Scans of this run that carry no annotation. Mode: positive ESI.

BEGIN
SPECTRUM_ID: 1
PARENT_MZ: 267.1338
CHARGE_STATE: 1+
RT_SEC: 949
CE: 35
| peak_mz | Abundance |
| --- | --- |
| 121.0370 | 100 |
| 138.0374 | 71 |
| 221.2198 | 13 |
| 250.1017 | 92 |
END

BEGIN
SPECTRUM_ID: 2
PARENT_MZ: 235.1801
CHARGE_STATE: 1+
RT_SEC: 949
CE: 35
| peak_mz | Abundance |
| --- | --- |
| 86.0416 | 100 |
| 87.1030 | 5 |
END

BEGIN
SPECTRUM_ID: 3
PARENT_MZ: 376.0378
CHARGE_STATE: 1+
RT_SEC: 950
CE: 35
| peak_mz | Abundance |
| --- | --- |
| 307.9753 | 100 |
| 308.9201 | 5 |
END

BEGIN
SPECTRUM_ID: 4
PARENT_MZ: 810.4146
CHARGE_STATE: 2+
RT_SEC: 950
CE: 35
| peak_mz | Abundance |
| --- | --- |
| 665.8058 | 16 |
| 666.5421 | 15 |
| 680.0380 | 88 |
| 680.9478 | 13 |
| 722.4185 | 12 |
| 723.0256 | 11 |
| 727.9383 | 10 |
| 736.3569 | 100 |
| 737.0341 | 81 |
| 788.0884 | 28 |
| 793.4818 | 12 |
| 994.4141 | 7 |
| 1065.4552 | 16 |
| 1066.5098 | 6 |
| 1164.5034 | 35 |
| 1165.5334 | 16 |
| 1221.4978 | 15 |
| 1222.5227 | 9 |
END

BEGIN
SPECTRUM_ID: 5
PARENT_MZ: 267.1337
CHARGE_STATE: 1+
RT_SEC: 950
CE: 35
| peak_mz | Abundance |
| --- | --- |
| 121.0821 | 100 |
| 138.0262 | 74 |
| 221.1261 | 12 |
| 250.0514 | 90 |
END

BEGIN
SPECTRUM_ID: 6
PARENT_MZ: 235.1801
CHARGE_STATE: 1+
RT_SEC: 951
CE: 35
| peak_mz | Abundance |
| --- | --- |
| 86.0483 | 100 |
| 87.0807 | 6 |
END

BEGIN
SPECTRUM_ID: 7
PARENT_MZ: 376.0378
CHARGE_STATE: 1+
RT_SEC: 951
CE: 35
| peak_mz | Abundance |
| --- | --- |
| 307.9315 | 100 |
| 308.9360 | 6 |
END

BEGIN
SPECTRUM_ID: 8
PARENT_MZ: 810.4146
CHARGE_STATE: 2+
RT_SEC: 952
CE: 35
| peak_mz | Abundance |
| --- | --- |
| 665.8779 | 13 |
| 666.5566 | 13 |
| 679.8176 | 59 |
| 680.5626 | 40 |
| 722.5594 | 20 |
| 727.5500 | 9 |
| 736.3015 | 97 |
| 736.9728 | 100 |
| 788.0969 | 31 |
| 793.3773 | 10 |
| 794.1857 | 7 |
| 994.4224 | 7 |
| 1065.3683 | 13 |
| 1066.4128 | 7 |
| 1164.4801 | 34 |
| 1165.5750 | 20 |
| 1221.4948 | 17 |
| 1222.4823 | 10 |
END

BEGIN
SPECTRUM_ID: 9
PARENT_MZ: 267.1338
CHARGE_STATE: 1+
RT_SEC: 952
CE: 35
| peak_mz | Abundance |
| --- | --- |
| 121.0509 | 100 |
| 138.0523 | 76 |
| 221.1092 | 10 |
| 250.0723 | 89 |
END

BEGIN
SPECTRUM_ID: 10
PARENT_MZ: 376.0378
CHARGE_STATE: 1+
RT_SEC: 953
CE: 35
| peak_mz | Abundance |
| --- | --- |
| 307.9480 | 100 |
| 308.9807 | 5 |
END

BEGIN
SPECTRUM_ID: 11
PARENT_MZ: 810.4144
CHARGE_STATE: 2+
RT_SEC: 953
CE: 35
| peak_mz | Abundance |
| --- | --- |
| 665.8499 | 15 |
| 666.5217 | 11 |
| 679.8254 | 54 |
| 680.5515 | 39 |
| 722.7173 | 21 |
| 727.7286 | 6 |
| 736.3389 | 100 |
| 737.0280 | 76 |
| 788.0349 | 26 |
| 793.5485 | 11 |
| 994.3693 | 6 |
| 1065.3936 | 12 |
| 1066.4155 | 7 |
| 1164.4333 | 28 |
| 1165.5203 | 16 |
| 1166.5092 | 5 |
| 1221.4960 | 13 |
| 1222.5403 | 9 |
END

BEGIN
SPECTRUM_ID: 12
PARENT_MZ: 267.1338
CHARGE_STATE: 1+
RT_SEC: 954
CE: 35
| peak_mz | Abundance |
| --- | --- |
| 121.0126 | 99 |
| 138.0134 | 76 |
| 221.1075 | 14 |
| 250.0766 | 100 |
END

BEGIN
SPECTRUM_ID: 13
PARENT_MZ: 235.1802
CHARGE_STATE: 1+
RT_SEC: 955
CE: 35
| peak_mz | Abundance |
| --- | --- |
| 86.0249 | 100 |
| 87.0239 | 5 |
END

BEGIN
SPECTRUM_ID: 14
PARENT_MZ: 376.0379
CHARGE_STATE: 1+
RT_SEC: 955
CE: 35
| peak_mz | Abundance |
| --- | --- |
| 307.9206 | 100 |
| 308.9847 | 6 |
END

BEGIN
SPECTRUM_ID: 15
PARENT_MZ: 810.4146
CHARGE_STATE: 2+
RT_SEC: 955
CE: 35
| peak_mz | Abundance |
| --- | --- |
| 665.8736 | 15 |
| 666.4944 | 11 |
| 679.8396 | 59 |
| 680.5394 | 46 |
| 722.4003 | 13 |
| 723.0848 | 12 |
| 728.1646 | 7 |
| 736.3557 | 100 |
| 737.0447 | 77 |
| 788.1081 | 27 |
| 793.1420 | 14 |
| 994.4678 | 7 |
| 1065.3555 | 12 |
| 1066.3820 | 8 |
| 1164.4813 | 32 |
| 1165.5059 | 17 |
| 1221.4569 | 14 |
| 1222.5597 | 9 |
END

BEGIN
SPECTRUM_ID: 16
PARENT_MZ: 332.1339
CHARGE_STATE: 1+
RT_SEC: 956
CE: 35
| peak_mz | Abundance |
| --- | --- |
| 107.1270 | 6 |
| 145.0023 | 7 |
| 153.0561 | 12 |
| 163.0609 | 9 |
| 170.1288 | 17 |
| 173.1014 | 3 |
| 180.0906 | 74 |
| 193.0566 | 8 |
| 200.8895 | 6 |
| 215.1430 | 3 |
| 218.9946 | 100 |
| 233.0914 | 4 |
| 243.0341 | 3 |
| 260.9559 | 45 |
| 279.0599 | 65 |
| 313.3762 | 5 |
| 314.2930 | 28 |
| 315.1057 | 11 |
END

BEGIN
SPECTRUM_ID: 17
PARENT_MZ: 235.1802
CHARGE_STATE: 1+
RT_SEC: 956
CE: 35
| peak_mz | Abundance |
| --- | --- |
| 86.0386 | 100 |
| 87.1338 | 5 |
END

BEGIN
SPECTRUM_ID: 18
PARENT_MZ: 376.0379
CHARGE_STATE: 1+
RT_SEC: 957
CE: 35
| peak_mz | Abundance |
| --- | --- |
| 307.9809 | 100 |
| 308.9536 | 6 |
END

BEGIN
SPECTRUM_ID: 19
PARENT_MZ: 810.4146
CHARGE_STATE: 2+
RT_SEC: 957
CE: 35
| peak_mz | Abundance |
| --- | --- |
| 666.0768 | 20 |
| 680.0003 | 73 |
| 681.0251 | 14 |
| 722.5640 | 17 |
| 723.3961 | 6 |
| 727.6808 | 8 |
| 736.3859 | 100 |
| 737.0384 | 75 |
| 788.0361 | 22 |
| 793.1092 | 6 |
| 994.3148 | 6 |
| 1065.4407 | 10 |
| 1066.4214 | 7 |
| 1164.6072 | 28 |
| 1165.5679 | 15 |
| 1166.5441 | 5 |
| 1221.4744 | 13 |
| 1222.5332 | 10 |
END

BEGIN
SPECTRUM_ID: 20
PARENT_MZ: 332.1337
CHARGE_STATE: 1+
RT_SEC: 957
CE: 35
| peak_mz | Abundance |
| --- | --- |
| 107.0840 | 6 |
| 126.8808 | 3 |
| 145.0136 | 8 |
| 153.1297 | 7 |
| 163.1069 | 8 |
| 170.0716 | 16 |
| 172.9919 | 3 |
| 180.1189 | 68 |
| 193.0368 | 5 |
| 200.8717 | 9 |
| 219.0089 | 100 |
| 231.1105 | 3 |
| 242.9732 | 6 |
| 261.0870 | 46 |
| 278.9446 | 65 |
| 297.0137 | 4 |
| 314.0571 | 17 |
| 314.9533 | 12 |
END

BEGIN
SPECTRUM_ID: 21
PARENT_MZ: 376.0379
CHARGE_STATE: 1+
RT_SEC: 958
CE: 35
| peak_mz | Abundance |
| --- | --- |
| 307.9145 | 100 |
| 309.0592 | 4 |
END

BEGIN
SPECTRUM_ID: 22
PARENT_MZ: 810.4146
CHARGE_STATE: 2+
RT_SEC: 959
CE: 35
| peak_mz | Abundance |
| --- | --- |
| 665.8121 | 13 |
| 666.4720 | 14 |
| 680.0536 | 88 |
| 681.0146 | 13 |
| 722.6210 | 22 |
| 736.3505 | 100 |
| 737.0931 | 89 |
| 787.9886 | 22 |
| 788.9527 | 7 |
| 792.9770 | 12 |
| 793.6624 | 9 |
| 994.4058 | 9 |
| 1065.4307 | 13 |
| 1066.4756 | 8 |
| 1164.4667 | 32 |
| 1165.5842 | 23 |
| 1221.4487 | 18 |
| 1222.4832 | 10 |
END

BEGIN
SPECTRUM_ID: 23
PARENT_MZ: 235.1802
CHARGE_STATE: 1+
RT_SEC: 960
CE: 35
| peak_mz | Abundance |
| --- | --- |
| 86.0408 | 100 |
| 87.1447 | 5 |
END

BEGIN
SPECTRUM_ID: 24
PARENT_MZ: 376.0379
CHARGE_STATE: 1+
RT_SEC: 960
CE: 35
| peak_mz | Abundance |
| --- | --- |
| 307.8989 | 100 |
| 308.9797 | 4 |
END

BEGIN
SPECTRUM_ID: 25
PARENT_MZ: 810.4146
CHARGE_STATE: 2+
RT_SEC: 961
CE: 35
| peak_mz | Abundance |
| --- | --- |
| 308.2575 | 3 |
| 666.0875 | 15 |
| 680.0461 | 52 |
| 680.9576 | 7 |
| 722.6358 | 13 |
| 727.6806 | 4 |
| 736.5434 | 100 |
| 737.4365 | 15 |
| 788.0979 | 17 |
| 792.6759 | 3 |
| 793.4635 | 7 |
| 994.4547 | 4 |
| 1065.4250 | 8 |
| 1066.4688 | 5 |
| 1164.4629 | 20 |
| 1165.5015 | 12 |
| 1221.4802 | 8 |
| 1222.5186 | 6 |
END

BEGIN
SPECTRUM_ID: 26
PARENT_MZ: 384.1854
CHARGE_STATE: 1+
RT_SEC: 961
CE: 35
| peak_mz | Abundance |
| --- | --- |
| 127.0208 | 5 |
| 144.9808 | 7 |
| 162.9925 | 13 |
| 169.0220 | 3 |
| 187.0999 | 9 |
| 199.1755 | 3 |
| 205.1730 | 19 |
| 216.9004 | 26 |
| 222.0948 | 37 |
| 234.8624 | 7 |
| 240.9691 | 6 |
| 251.9239 | 4 |
| 258.9313 | 42 |
| 276.9358 | 13 |
| 294.3568 | 17 |
| 295.0621 | 100 |
| 365.9618 | 5 |
| 366.7755 | 7 |
END

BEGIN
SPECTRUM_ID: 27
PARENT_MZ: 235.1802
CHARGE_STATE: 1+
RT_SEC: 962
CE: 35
| peak_mz | Abundance |
| --- | --- |
| 86.0396 | 100 |
| 87.1251 | 5 |
END

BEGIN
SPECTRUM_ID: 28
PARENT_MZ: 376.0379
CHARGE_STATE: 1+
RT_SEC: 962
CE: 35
| peak_mz | Abundance |
| --- | --- |
| 307.9514 | 100 |
| 308.9388 | 4 |
END

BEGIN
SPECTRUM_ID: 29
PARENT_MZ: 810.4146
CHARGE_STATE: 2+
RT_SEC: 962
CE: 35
| peak_mz | Abundance |
| --- | --- |
| 665.8533 | 16 |
| 666.5706 | 10 |
| 679.8495 | 63 |
| 680.5779 | 39 |
| 722.6544 | 23 |
| 727.6336 | 7 |
| 736.2651 | 100 |
| 737.0560 | 94 |
| 788.0355 | 25 |
| 793.0135 | 8 |
| 793.6209 | 9 |
| 994.3638 | 8 |
| 1065.4421 | 13 |
| 1066.5007 | 9 |
| 1164.4360 | 34 |
| 1165.4949 | 22 |
| 1221.4526 | 16 |
| 1222.5078 | 11 |
END

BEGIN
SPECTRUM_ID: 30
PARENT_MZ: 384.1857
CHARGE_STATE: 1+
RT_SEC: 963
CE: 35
| peak_mz | Abundance |
| --- | --- |
| 127.1082 | 4 |
| 145.0260 | 7 |
| 163.0628 | 11 |
| 169.2050 | 3 |
| 187.0741 | 6 |
| 199.0052 | 3 |
| 205.0330 | 18 |
| 216.9222 | 24 |
| 222.0447 | 26 |
| 234.8859 | 11 |
| 241.0256 | 5 |
| 251.9329 | 3 |
| 259.0667 | 29 |
| 276.9777 | 15 |
| 294.9360 | 100 |
| 330.8112 | 2 |
END

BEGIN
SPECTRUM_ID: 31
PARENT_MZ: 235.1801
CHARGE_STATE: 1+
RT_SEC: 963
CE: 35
| peak_mz | Abundance |
| --- | --- |
| 86.0521 | 100 |
| 87.0444 | 5 |
END

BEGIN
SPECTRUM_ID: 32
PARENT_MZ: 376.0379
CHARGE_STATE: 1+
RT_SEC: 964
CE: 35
| peak_mz | Abundance |
| --- | --- |
| 307.9433 | 100 |
| 308.8990 | 5 |
END

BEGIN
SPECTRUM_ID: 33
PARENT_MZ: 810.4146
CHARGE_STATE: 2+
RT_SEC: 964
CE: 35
| peak_mz | Abundance |
| --- | --- |
| 665.7867 | 7 |
| 666.4557 | 7 |
| 679.8495 | 33 |
| 680.5348 | 21 |
| 722.3397 | 7 |
| 723.0948 | 6 |
| 727.7856 | 5 |
| 736.6522 | 100 |
| 787.7904 | 7 |
| 788.4244 | 10 |
| 793.3146 | 4 |
| 994.3611 | 4 |
| 1065.4487 | 6 |
| 1066.4099 | 4 |
| 1164.4685 | 18 |
| 1165.4827 | 10 |
| 1221.5051 | 9 |
| 1222.5793 | 4 |
END

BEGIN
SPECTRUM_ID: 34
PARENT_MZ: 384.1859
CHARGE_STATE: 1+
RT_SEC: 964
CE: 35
| peak_mz | Abundance |
| --- | --- |
| 127.0484 | 6 |
| 144.9260 | 10 |
| 162.8972 | 17 |
| 168.9943 | 3 |
| 186.9512 | 9 |
| 198.9996 | 4 |
| 204.9984 | 19 |
| 217.0376 | 23 |
| 222.0937 | 17 |
| 234.2396 | 3 |
| 234.9364 | 13 |
| 240.8568 | 6 |
| 252.0282 | 5 |
| 258.3038 | 6 |
| 258.9492 | 48 |
| 276.7916 | 19 |
| 295.1238 | 100 |
| 365.4516 | 2 |
END

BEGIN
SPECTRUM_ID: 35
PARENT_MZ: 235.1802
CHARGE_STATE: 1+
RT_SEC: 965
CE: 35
| peak_mz | Abundance |
| --- | --- |
| 86.0322 | 100 |
| 87.0203 | 5 |
END

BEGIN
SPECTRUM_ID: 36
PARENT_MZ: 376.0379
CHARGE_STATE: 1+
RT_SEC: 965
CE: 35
| peak_mz | Abundance |
| --- | --- |
| 307.9500 | 100 |
| 309.0355 | 6 |
END

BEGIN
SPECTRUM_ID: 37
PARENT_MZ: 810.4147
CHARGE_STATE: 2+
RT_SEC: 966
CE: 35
| peak_mz | Abundance |
| --- | --- |
| 666.0959 | 12 |
| 680.0416 | 55 |
| 681.0108 | 6 |
| 722.3714 | 8 |
| 723.0844 | 8 |
| 727.7044 | 4 |
| 736.5515 | 100 |
| 737.4698 | 14 |
| 788.1537 | 18 |
| 793.1286 | 5 |
| 793.7961 | 4 |
| 994.3746 | 4 |
| 1065.3706 | 9 |
| 1066.4518 | 4 |
| 1164.5364 | 21 |
| 1165.5027 | 11 |
| 1221.5010 | 8 |
| 1222.4731 | 8 |
END

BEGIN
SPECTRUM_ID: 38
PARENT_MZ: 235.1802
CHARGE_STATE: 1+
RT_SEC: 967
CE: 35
| peak_mz | Abundance |
| --- | --- |
| 86.0650 | 100 |
| 87.1118 | 5 |
END

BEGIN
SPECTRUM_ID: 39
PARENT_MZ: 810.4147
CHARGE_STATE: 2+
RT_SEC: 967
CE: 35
| peak_mz | Abundance |
| --- | --- |
| 666.0955 | 13 |
| 679.8332 | 32 |
| 680.4449 | 27 |
| 722.5847 | 16 |
| 727.7068 | 5 |
| 736.5460 | 100 |
| 737.4459 | 13 |
| 787.7999 | 9 |
| 788.5174 | 10 |
| 793.2061 | 9 |
| 794.1552 | 4 |
| 994.3216 | 4 |
| 1065.4152 | 7 |
| 1066.4458 | 4 |
| 1164.4209 | 20 |
| 1165.4915 | 11 |
| 1221.4707 | 9 |
| 1222.5325 | 5 |
END

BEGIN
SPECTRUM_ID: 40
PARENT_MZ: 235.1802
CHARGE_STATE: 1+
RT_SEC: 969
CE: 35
| peak_mz | Abundance |
| --- | --- |
| 86.0525 | 100 |
| 87.0774 | 5 |
END

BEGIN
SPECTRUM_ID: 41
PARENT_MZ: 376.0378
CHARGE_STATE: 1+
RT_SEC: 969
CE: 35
| peak_mz | Abundance |
| --- | --- |
| 307.9817 | 100 |
| 308.9099 | 6 |
END

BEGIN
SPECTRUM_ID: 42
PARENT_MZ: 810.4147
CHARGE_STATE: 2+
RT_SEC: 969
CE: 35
| peak_mz | Abundance |
| --- | --- |
| 666.0640 | 22 |
| 679.7674 | 55 |
| 680.5104 | 54 |
| 722.3652 | 12 |
| 723.0322 | 16 |
| 728.1008 | 7 |
| 736.2809 | 100 |
| 737.0184 | 98 |
| 788.0034 | 31 |
| 793.5889 | 12 |
| 994.3416 | 8 |
| 1065.4331 | 14 |
| 1066.4119 | 8 |
| 1164.4373 | 33 |
| 1165.5249 | 20 |
| 1166.4442 | 6 |
| 1221.5474 | 16 |
| 1222.5071 | 9 |
END

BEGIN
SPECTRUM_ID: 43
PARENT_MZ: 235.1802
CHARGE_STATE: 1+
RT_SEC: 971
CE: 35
| peak_mz | Abundance |
| --- | --- |
| 86.0697 | 100 |
| 87.1161 | 4 |
END

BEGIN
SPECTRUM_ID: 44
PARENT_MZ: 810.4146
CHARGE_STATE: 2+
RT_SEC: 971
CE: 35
| peak_mz | Abundance |
| --- | --- |
| 665.8836 | 8 |
| 666.5581 | 7 |
| 680.0595 | 56 |
| 681.0814 | 6 |
| 722.4350 | 10 |
| 723.1289 | 8 |
| 727.6539 | 4 |
| 736.5801 | 100 |
| 737.4722 | 10 |
| 788.0523 | 18 |
| 793.5986 | 7 |
| 994.3820 | 4 |
| 1065.4144 | 8 |
| 1066.4893 | 5 |
| 1164.4452 | 19 |
| 1165.5098 | 11 |
| 1221.5063 | 8 |
| 1222.4976 | 5 |
END

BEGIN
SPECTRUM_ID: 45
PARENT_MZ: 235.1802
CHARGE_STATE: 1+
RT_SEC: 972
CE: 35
| peak_mz | Abundance |
| --- | --- |
| 86.0464 | 100 |
| 87.0220 | 5 |
END

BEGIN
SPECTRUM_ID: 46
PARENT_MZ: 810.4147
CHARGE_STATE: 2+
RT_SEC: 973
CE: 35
| peak_mz | Abundance |
| --- | --- |
| 665.8595 | 10 |
| 666.5749 | 7 |
| 679.4360 | 5 |
| 680.0678 | 51 |
| 681.0413 | 7 |
| 722.3714 | 8 |
| 723.0856 | 8 |
| 727.6954 | 4 |
| 736.5367 | 100 |
| 737.4017 | 13 |
| 787.9992 | 18 |
| 793.5721 | 7 |
| 1065.3962 | 10 |
| 1066.4465 | 5 |
| 1164.4994 | 22 |
| 1165.5640 | 11 |
| 1221.4929 | 8 |
| 1222.4948 | 6 |
END

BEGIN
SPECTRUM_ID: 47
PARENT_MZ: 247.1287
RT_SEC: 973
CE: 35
| peak_mz | Abundance |
| --- | --- |
| 132.1552 | 6 |
| 201.0412 | 100 |
| 229.0690 | 28 |
END

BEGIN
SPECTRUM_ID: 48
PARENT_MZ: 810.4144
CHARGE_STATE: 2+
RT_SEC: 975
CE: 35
| peak_mz | Abundance |
| --- | --- |
| 666.0445 | 16 |
| 680.1486 | 72 |
| 722.5864 | 14 |
| 727.8901 | 8 |
| 735.9537 | 7 |
| 736.5687 | 100 |
| 737.3960 | 14 |
| 787.8600 | 10 |
| 788.5078 | 11 |
| 793.3250 | 6 |
| 994.3620 | 5 |
| 1065.5161 | 9 |
| 1066.4784 | 5 |
| 1164.4629 | 23 |
| 1165.4702 | 13 |
| 1166.5261 | 5 |
| 1221.4368 | 10 |
| 1222.5211 | 7 |
END

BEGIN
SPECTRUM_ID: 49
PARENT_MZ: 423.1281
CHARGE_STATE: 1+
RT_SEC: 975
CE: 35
| peak_mz | Abundance |
| --- | --- |
| 237.0674 | 5 |
| 343.1181 | 5 |
| 378.0881 | 2 |
| 386.9055 | 4 |
| 405.0037 | 100 |
END

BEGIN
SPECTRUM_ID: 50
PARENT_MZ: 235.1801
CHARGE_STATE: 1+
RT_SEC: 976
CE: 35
| peak_mz | Abundance |
| --- | --- |
| 86.0517 | 100 |
| 87.0577 | 6 |
END

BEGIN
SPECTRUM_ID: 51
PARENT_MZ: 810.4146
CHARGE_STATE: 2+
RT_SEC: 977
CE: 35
| peak_mz | Abundance |
| --- | --- |
| 666.0891 | 20 |
| 679.7909 | 45 |
| 680.5087 | 43 |
| 722.3358 | 12 |
| 723.0577 | 12 |
| 727.6510 | 6 |
| 736.3525 | 100 |
| 737.0861 | 84 |
| 787.7173 | 11 |
| 788.4724 | 20 |
| 792.9202 | 8 |
| 793.6889 | 8 |
| 1065.5045 | 13 |
| 1066.4060 | 8 |
| 1164.3716 | 31 |
| 1165.4983 | 15 |
| 1221.5273 | 13 |
| 1222.5010 | 10 |
END

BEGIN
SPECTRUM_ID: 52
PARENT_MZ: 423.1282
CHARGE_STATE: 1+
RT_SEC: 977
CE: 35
| peak_mz | Abundance |
| --- | --- |
| 237.1353 | 5 |
| 343.1042 | 5 |
| 387.0219 | 4 |
| 404.9737 | 100 |
END

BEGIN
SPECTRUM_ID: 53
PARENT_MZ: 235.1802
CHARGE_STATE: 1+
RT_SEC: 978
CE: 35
| peak_mz | Abundance |
| --- | --- |
| 86.0485 | 100 |
| 87.0207 | 5 |
END

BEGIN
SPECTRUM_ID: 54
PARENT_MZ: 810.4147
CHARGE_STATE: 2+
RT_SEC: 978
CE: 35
| peak_mz | Abundance |
| --- | --- |
| 666.0943 | 26 |
| 680.0479 | 84 |
| 680.9689 | 15 |
| 722.6641 | 24 |
| 727.7756 | 9 |
| 736.3636 | 100 |
| 737.0519 | 80 |
| 787.9752 | 23 |
| 788.9174 | 9 |
| 792.7761 | 6 |
| 793.5922 | 13 |
| 994.3193 | 8 |
| 1065.4326 | 12 |
| 1066.4534 | 6 |
| 1164.4532 | 32 |
| 1165.5151 | 21 |
| 1221.4739 | 16 |
| 1222.5381 | 9 |
END

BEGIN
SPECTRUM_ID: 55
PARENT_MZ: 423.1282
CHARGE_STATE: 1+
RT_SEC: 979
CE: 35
| peak_mz | Abundance |
| --- | --- |
| 237.0402 | 8 |
| 343.0980 | 6 |
| 404.9729 | 100 |
END

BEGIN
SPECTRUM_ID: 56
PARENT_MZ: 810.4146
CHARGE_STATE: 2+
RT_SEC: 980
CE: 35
| peak_mz | Abundance |
| --- | --- |
| 666.0898 | 15 |
| 679.8362 | 34 |
| 680.6026 | 26 |
| 722.5631 | 14 |
| 727.7247 | 5 |
| 735.9105 | 4 |
| 736.6057 | 100 |
| 737.4500 | 17 |
| 788.0866 | 18 |
| 793.4003 | 5 |
| 794.1859 | 3 |
| 994.3535 | 4 |
| 1065.4353 | 8 |
| 1066.4626 | 5 |
| 1164.4880 | 19 |
| 1165.5371 | 13 |
| 1221.4028 | 8 |
| 1222.4924 | 5 |
END

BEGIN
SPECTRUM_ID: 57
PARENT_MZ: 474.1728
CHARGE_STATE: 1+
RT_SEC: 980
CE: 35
| peak_mz | Abundance |
| --- | --- |
| 327.0845 | 100 |
| 345.1268 | 27 |
| 456.1285 | 14 |
END

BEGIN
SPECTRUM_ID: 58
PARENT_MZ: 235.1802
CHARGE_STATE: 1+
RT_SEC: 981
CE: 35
| peak_mz | Abundance |
| --- | --- |
| 86.0468 | 100 |
| 87.0385 | 5 |
END

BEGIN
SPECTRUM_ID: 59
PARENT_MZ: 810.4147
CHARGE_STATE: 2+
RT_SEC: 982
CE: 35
| peak_mz | Abundance |
| --- | --- |
| 666.1158 | 28 |
| 680.0162 | 90 |
| 680.8829 | 12 |
| 722.6434 | 22 |
| 727.7282 | 8 |
| 736.2814 | 100 |
| 737.0156 | 95 |
| 788.0643 | 28 |
| 789.0435 | 6 |
| 793.1292 | 11 |
| 994.3932 | 6 |
| 1065.3782 | 13 |
| 1066.4607 | 7 |
| 1164.4689 | 36 |
| 1165.4313 | 18 |
| 1166.5027 | 6 |
| 1221.4834 | 16 |
| 1222.5208 | 7 |
END

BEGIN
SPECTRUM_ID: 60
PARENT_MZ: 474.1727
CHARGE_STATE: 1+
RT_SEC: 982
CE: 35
| peak_mz | Abundance |
| --- | --- |
| 327.1417 | 100 |
| 345.1221 | 29 |
| 456.1657 | 15 |
END

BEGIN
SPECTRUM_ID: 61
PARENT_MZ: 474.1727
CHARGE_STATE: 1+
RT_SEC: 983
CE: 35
| peak_mz | Abundance |
| --- | --- |
| 327.1483 | 100 |
| 328.1349 | 19 |
| 345.0401 | 30 |
| 346.1097 | 5 |
| 456.1298 | 16 |
| 457.1263 | 3 |
END

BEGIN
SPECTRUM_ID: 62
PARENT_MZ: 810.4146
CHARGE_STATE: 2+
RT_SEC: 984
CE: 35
| peak_mz | Abundance |
| --- | --- |
| 308.2003 | 3 |
| 538.2117 | 2 |
| 666.0269 | 15 |
| 679.9219 | 55 |
| 722.6060 | 11 |
| 727.9586 | 4 |
| 736.4313 | 100 |
| 787.9783 | 18 |
| 792.8137 | 4 |
| 793.6315 | 6 |
| 801.7127 | 7 |
| 994.4650 | 4 |
| 1065.4218 | 9 |
| 1066.4680 | 3 |
| 1164.4580 | 23 |
| 1165.5348 | 6 |
| 1221.4410 | 9 |
| 1222.5717 | 3 |
END

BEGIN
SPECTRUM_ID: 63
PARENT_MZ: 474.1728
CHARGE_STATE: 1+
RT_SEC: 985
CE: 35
| peak_mz | Abundance |
| --- | --- |
| 327.1119 | 100 |
| 328.1735 | 18 |
| 345.1254 | 30 |
| 346.0538 | 5 |
| 456.1159 | 16 |
| 457.1248 | 3 |
END

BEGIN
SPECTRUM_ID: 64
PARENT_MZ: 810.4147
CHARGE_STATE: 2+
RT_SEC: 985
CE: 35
| peak_mz | Abundance |
| --- | --- |
| 308.2472 | 4 |
| 665.7916 | 14 |
| 666.4622 | 4 |
| 679.7808 | 57 |
| 680.3976 | 15 |
| 722.5232 | 17 |
| 727.7158 | 6 |
| 736.2528 | 100 |
| 736.9012 | 29 |
| 787.8153 | 19 |
| 792.8705 | 6 |
| 793.5980 | 6 |
| 801.6174 | 8 |
| 994.3056 | 7 |
| 1065.3689 | 12 |
| 1164.5001 | 32 |
| 1165.4758 | 8 |
| 1221.5042 | 14 |
END

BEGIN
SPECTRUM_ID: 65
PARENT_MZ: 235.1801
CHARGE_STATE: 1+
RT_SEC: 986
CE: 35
| peak_mz | Abundance |
| --- | --- |
| 86.0264 | 100 |
| 87.1330 | 6 |
END

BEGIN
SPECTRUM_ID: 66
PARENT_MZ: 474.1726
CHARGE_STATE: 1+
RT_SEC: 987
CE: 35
| peak_mz | Abundance |
| --- | --- |
| 327.0967 | 100 |
| 328.1936 | 17 |
| 345.0850 | 29 |
| 346.1520 | 5 |
| 456.1344 | 14 |
| 457.2154 | 3 |
END

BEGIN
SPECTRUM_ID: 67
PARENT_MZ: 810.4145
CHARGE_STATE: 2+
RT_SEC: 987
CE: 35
| peak_mz | Abundance |
| --- | --- |
| 308.1900 | 2 |
| 665.9633 | 15 |
| 679.9191 | 49 |
| 722.5333 | 13 |
| 727.7270 | 5 |
| 736.4510 | 100 |
| 787.9943 | 17 |
| 793.1559 | 9 |
| 801.6857 | 6 |
| 994.4168 | 4 |
| 1065.3992 | 10 |
| 1066.3782 | 2 |
| 1164.4944 | 24 |
| 1165.5063 | 7 |
| 1221.4775 | 10 |
| 1222.4757 | 3 |
END

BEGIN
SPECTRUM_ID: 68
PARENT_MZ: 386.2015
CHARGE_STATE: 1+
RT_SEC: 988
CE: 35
| peak_mz | Abundance |
| --- | --- |
| 145.0119 | 4 |
| 162.8988 | 11 |
| 206.7764 | 3 |
| 216.9180 | 3 |
| 236.8225 | 39 |
| 240.9783 | 5 |
| 258.1781 | 4 |
| 258.9956 | 31 |
| 276.8799 | 8 |
| 294.1652 | 9 |
| 294.8760 | 100 |
| 367.3848 | 2 |
| 368.1125 | 3 |
| 368.8177 | 17 |
END

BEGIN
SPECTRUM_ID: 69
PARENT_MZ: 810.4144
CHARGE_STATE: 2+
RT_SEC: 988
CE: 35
| peak_mz | Abundance |
| --- | --- |
| 538.2546 | 3 |
| 666.0904 | 15 |
| 679.7806 | 49 |
| 680.4339 | 16 |
| 722.5753 | 16 |
| 727.9518 | 5 |
| 736.3469 | 100 |
| 736.9772 | 23 |
| 788.0004 | 22 |
| 793.5049 | 8 |
| 801.4371 | 4 |
| 802.1075 | 4 |
| 994.3499 | 7 |
| 1065.4299 | 13 |
| 1164.4187 | 32 |
| 1165.5392 | 10 |
| 1221.5046 | 15 |
| 1222.5646 | 4 |
END

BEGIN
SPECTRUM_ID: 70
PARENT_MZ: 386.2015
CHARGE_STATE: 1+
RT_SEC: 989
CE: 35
| peak_mz | Abundance |
| --- | --- |
| 145.0393 | 5 |
| 163.0782 | 8 |
| 206.7890 | 3 |
| 216.8986 | 4 |
| 237.0532 | 26 |
| 240.9421 | 4 |
| 254.0391 | 2 |
| 259.1276 | 20 |
| 277.0155 | 7 |
| 294.8239 | 100 |
END

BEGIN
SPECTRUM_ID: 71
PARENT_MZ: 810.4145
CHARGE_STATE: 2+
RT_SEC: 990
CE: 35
| peak_mz | Abundance |
| --- | --- |
| 308.1998 | 3 |
| 665.9561 | 14 |
| 679.9447 | 53 |
| 722.5054 | 16 |
| 727.7394 | 6 |
| 736.4255 | 100 |
| 787.9781 | 17 |
| 792.7284 | 3 |
| 793.3723 | 6 |
| 801.3856 | 4 |
| 802.1818 | 2 |
| 994.3320 | 6 |
| 1065.3450 | 10 |
| 1066.5105 | 2 |
| 1164.4371 | 23 |
| 1165.5056 | 6 |
| 1221.4358 | 12 |
| 1222.4851 | 3 |
END

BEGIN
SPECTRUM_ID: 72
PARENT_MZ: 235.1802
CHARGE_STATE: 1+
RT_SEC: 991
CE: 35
| peak_mz | Abundance |
| --- | --- |
| 86.0440 | 100 |
| 87.1399 | 5 |
END

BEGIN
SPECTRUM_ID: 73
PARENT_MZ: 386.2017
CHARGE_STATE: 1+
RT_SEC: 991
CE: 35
| peak_mz | Abundance |
| --- | --- |
| 127.0262 | 2 |
| 145.0766 | 5 |
| 163.0386 | 9 |
| 206.9230 | 4 |
| 216.8723 | 4 |
| 236.1497 | 4 |
| 237.0030 | 38 |
| 240.8128 | 5 |
| 258.8925 | 33 |
| 276.9113 | 11 |
| 294.3079 | 15 |
| 294.9624 | 100 |
| 332.6749 | 3 |
| 368.0237 | 4 |
| 368.7679 | 15 |
END

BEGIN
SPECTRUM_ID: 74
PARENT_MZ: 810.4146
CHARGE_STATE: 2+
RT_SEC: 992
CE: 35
| peak_mz | Abundance |
| --- | --- |
| 308.2928 | 3 |
| 665.9694 | 16 |
| 679.9116 | 56 |
| 722.4797 | 13 |
| 728.0182 | 5 |
| 736.4440 | 100 |
| 788.0444 | 18 |
| 792.8212 | 5 |
| 793.5765 | 5 |
| 801.5042 | 4 |
| 802.1141 | 3 |
| 994.3496 | 6 |
| 1065.3881 | 9 |
| 1066.4885 | 2 |
| 1164.5063 | 25 |
| 1165.6355 | 6 |
| 1221.4379 | 11 |
| 1222.5232 | 4 |
END

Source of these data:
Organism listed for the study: Cucurbita maxima
Acquired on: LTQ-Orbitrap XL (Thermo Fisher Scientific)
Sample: organism: Cucurbita maxima; treatment: raw; tissue: fruit; isolate: KDRI2022_SE67_CM0001
Title: LC-MS analysis of boiled squash
